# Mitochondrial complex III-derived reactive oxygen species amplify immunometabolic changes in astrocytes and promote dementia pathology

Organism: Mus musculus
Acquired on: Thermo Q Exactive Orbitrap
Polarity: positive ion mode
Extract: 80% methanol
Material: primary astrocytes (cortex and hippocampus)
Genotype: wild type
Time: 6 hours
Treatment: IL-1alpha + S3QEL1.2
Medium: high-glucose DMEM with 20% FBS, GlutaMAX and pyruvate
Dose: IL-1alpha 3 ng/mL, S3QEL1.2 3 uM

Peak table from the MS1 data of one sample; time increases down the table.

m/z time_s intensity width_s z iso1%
569.131 465 8.4e4 13 1 51
316.136 465 8.1e4 15 - -
270.148 465 7.6e4 16 - -
256.028 465 6.8e4 19 - -
221.092 465 4.4e4 15 - -
153.050 465 3.7e4 87 - -
235.049 465 3.4e4 9 - -
441.037 465 3.2e4 14 - -
343.060 466 2.9e5 13 1 17
321.078 466 2.4e5 11 1 19
158.165 466 1.6e5 105 - -
273.075 466 1.3e5 16 1 16
295.057 466 1.2e5 19 1 18
425.063 466 8.4e4 15 1 38
365.055 466 7.3e4 11 - -
224.113 466 7.3e4 18 - -
492.111 466 6.8e4 10 1 39
270.004 466 5.3e4 20 - -
254.080 466 5.0e4 15 - -
234.014 466 4.5e4 18 - -
134.031 466 4.2e4 15 - -
184.062 466 4.1e4 55 - -
514.093 467 7.5e4 10 1 26
480.102 467 5.7e4 18 - -
496.076 467 3.8e4 13 - -
381.099 467 3.6e4 10 - -
267.058 468 8.0e4 11 - -
209.996 468 4.3e4 13 - -
254.030 470 4.4e5 20 1 12
276.025 470 7.0e4 19 - -
185.059 470 5.3e4 94 - -
418.036 470 3.9e4 23 - -
352.123 470 3.2e4 14 - -
183.061 471 3.1e5 270 - -
336.033 471 1.5e5 21 1 17
114.055 473 2.8e5 16 1 6
366.046 473 4.0e4 15 - -
372.186 475 7.4e4 13 - -
282.119 476 6.3e4 15 - -
327.067 476 3.2e4 11 - -
165.044 476 3.1e4 24 - -
304.166 479 5.6e4 16 - -
166.072 479 3.5e4 26 - -
305.162 480 2.2e5 16 1 13
158.118 480 7.2e4 23 - -
166.107 480 5.8e4 23 - -
339.133 480 5.5e4 10 - -
144.927 481 7.0e4 21 - -
362.086 481 3.9e4 14 - -
262.977 481 3.5e4 21 - -
295.063 481 3.4e4 13 - -
277.014 482 2.4e5 16 1 15
135.003 482 2.0e5 16 - -
195.011 482 1.2e5 15 - -
329.006 482 8.2e4 23 1 20
307.025 482 8.1e4 14 - -
359.017 482 7.4e4 14 - -
235.004 482 4.3e4 14 - -
230.087 482 3.4e4 11 - -
314.970 482 3.1e4 13 - -
128.953 484 3.4e5 21 - -
247.004 484 2.3e5 21 1 13
164.037 484 7.9e4 10 - -
223.041 484 5.5e4 30 1 26
263.027 484 5.2e4 20 - -
243.983 484 4.6e4 18 - -
146.027 484 4.4e4 19 - -
265.052 484 4.2e4 21 - -
227.087 484 3.4e4 18 - -
168.946 484 3.4e4 21 - -
216.993 485 4.5e4 14 - -
309.138 485 3.4e4 30 - -
157.061 486 7.6e4 13 - -
155.081 486 4.8e4 23 - -
283.122 486 3.1e4 91 - -
334.072 487 5.3e4 9 - -
342.017 487 3.3e4 10 - -
228.098 489 7.2e4 14 - -
386.064 489 5.3e4 9 - -
74.096 490 2.9e5 64 - -
304.061 490 2.3e5 10 1 17
162.112 490 4.3e4 17 - -
257.074 490 4.3e4 19 - -
320.035 490 4.2e4 10 - -
322.109 490 4.1e4 17 - -
118.081 491 3.0e5 20 - -
222.059 491 2.5e5 16 - -
158.081 491 9.9e4 19 - -
244.053 491 7.3e4 12 - -
301.041 491 5.5e4 19 - -
443.122 491 5.3e4 10 - -
421.127 491 5.1e4 17 1 35
282.079 491 4.5e4 24 - -
220.008 491 3.2e4 14 - -
423.107 491 3.2e4 5 - -
361.119 492 2.6e5 15 1 26
181.028 492 1.6e5 172 - -
202.042 492 4.3e4 12 - -
375.146 492 3.6e4 14 - -
238.032 492 3.1e4 10 - -
